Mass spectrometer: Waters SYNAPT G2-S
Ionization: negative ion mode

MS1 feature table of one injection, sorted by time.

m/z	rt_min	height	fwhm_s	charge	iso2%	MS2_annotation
165.040	0.70	2.1e4	20	-	-
179.056	0.76	3.8e4	20	-	-
189.004	0.76	1.8e4	20	-	-
254.981	0.85	5.4e4	17	-	-
197.808	0.85	1.5e4	17	-	-
195.811	0.85	1.3e4	17	-	-
160.842	0.85	7.1e3	24	-	-
154.999	0.85	4.2e3	13	-	-
115.004	0.85	2.8e3	13	-	-
216.909	0.90	3.4e4	17	-	-
173.009	0.90	2.0e4	25	1	-
381.029	0.90	7.6e3	15	-	-
336.859	0.90	7.4e3	12	-	-
261.026	0.90	6.3e3	20	-	-
456.808	0.90	3.8e3	17	-	-
188.056	0.90	3.2e3	24	-	-
358.840	0.90	3.2e3	12	-	-
218.905	0.90	2.9e3	17	-	-
194.927	0.90	2.8e3	17	-	-
478.789	0.90	1.8e3	12	-	-
369.103	0.90	1.8e3	15	-	-
232.883	0.90	1.8e3	17	-	-
352.830	0.90	1.7e3	13	-	-
191.020	0.98	4.3e5	15	1	1
111.009	0.98	1.7e5	15	1	-
405.028	0.98	4.9e4	12	-	-
310.968	0.98	2.7e4	15	-	-
332.950	0.98	1.7e4	15	-	-
129.019	0.98	1.5e4	24	1	-
430.918	0.98	8.2e3	12	-	-
524.977	0.98	7.5e3	12	-	-
435.957	0.98	6.8e3	12	-	-
130.999	0.98	3.0e3	12	-	-
363.880	0.98	2.6e3	17	-	-
348.924	0.98	2.5e3	20	-	-
562.931	0.98	2.1e3	12	-	-
407.030	0.98	1.5e3	12	-	-
448.991	1.04	5.2e3	17	-	-
249.007	1.04	2.9e3	15	-	-
354.932	1.04	2.2e3	17	-	-
151.026	1.04	2.2e3	17	-	-
222.992	1.10	4.6e4	20	1	4
128.035	1.10	5.2e3	15	-	-
387.017	1.10	4.3e3	17	-	-
408.999	1.10	2.7e3	20	-	-
194.960	1.10	2.6e3	24	-	-
233.012	1.10	2.0e3	20	-	-
343.027	1.10	1.9e3	25	-	-
597.126	1.10	1.8e3	28	-	-
248.968	1.10	1.5e3	20	-	-
189.040	1.18	1.8e4	13	1	-
285.061	1.18	6.1e3	20	-	-
342.043	1.18	5.0e3	16	-	-
240.051	1.18	4.8e3	25	-	-
302.051	1.18	4.6e3	16	-	-
381.049	1.18	3.0e3	25	-	-
180.066	1.18	2.9e3	20	-	-
287.042	1.18	2.2e3	28	-	-
260.023	1.24	6.1e4	16	1	5
282.005	1.24	2.1e4	16	1	5
225.063	1.24	1.3e4	16	-	-
221.067	1.24	1.3e4	13	-	-
263.023	1.24	1.2e4	16	1	-
197.068	1.24	1.1e4	16	1	-
205.035	1.24	7.7e3	16	-	-	C7H9O7-
147.030	1.24	4.3e3	16	-	-
228.031	1.24	2.8e3	13	-	-
379.972	1.24	2.4e3	13	-	-
236.969	1.24	2.2e3	16	-	-
297.979	1.24	1.7e3	20	-	-
301.055	1.24	1.6e3	20	-	-
192.981	1.32	4.3e4	16	-	-
289.056	1.32	2.4e3	56	-	-
319.066	1.38	3.5e4	16	1	-
188.986	1.38	2.1e4	12	-	-
405.101	1.38	1.1e4	12	-	-
232.028	1.38	1.1e4	12	1	-	C8H10NO5S-
503.071	1.38	7.3e3	16	1	-
328.044	1.38	7.2e3	16	1	-
161.045	1.38	6.5e3	16	-	-
441.077	1.38	6.0e3	12	-	-
451.106	1.38	6.0e3	23	-	-
341.049	1.38	4.5e3	20	-	-
439.017	1.38	2.2e3	25	-	-
188.002	1.45	1.3e4	20	-	-
324.072	1.45	4.2e3	15	1	-
147.066	1.45	2.9e3	20	-	-
443.074	1.45	1.6e3	23	-	-
204.981	1.51	3.0e4	16	1	4
180.053	1.51	6.9e3	16	-	-
125.024	1.51	5.2e3	20	-	-
183.050	1.51	2.8e3	20	-	-
108.046	1.51	2.7e3	25	-	-
103.040	1.51	2.7e3	16	-	-
215.104	1.57	4.1e4	20	1	-
298.042	1.57	1.4e4	20	-	-
173.093	1.57	5.8e3	20	-	-
296.961	1.57	3.1e3	12	-	-
194.049	1.57	1.6e3	20	-	-
143.035	1.57	1.6e3	41	-	-
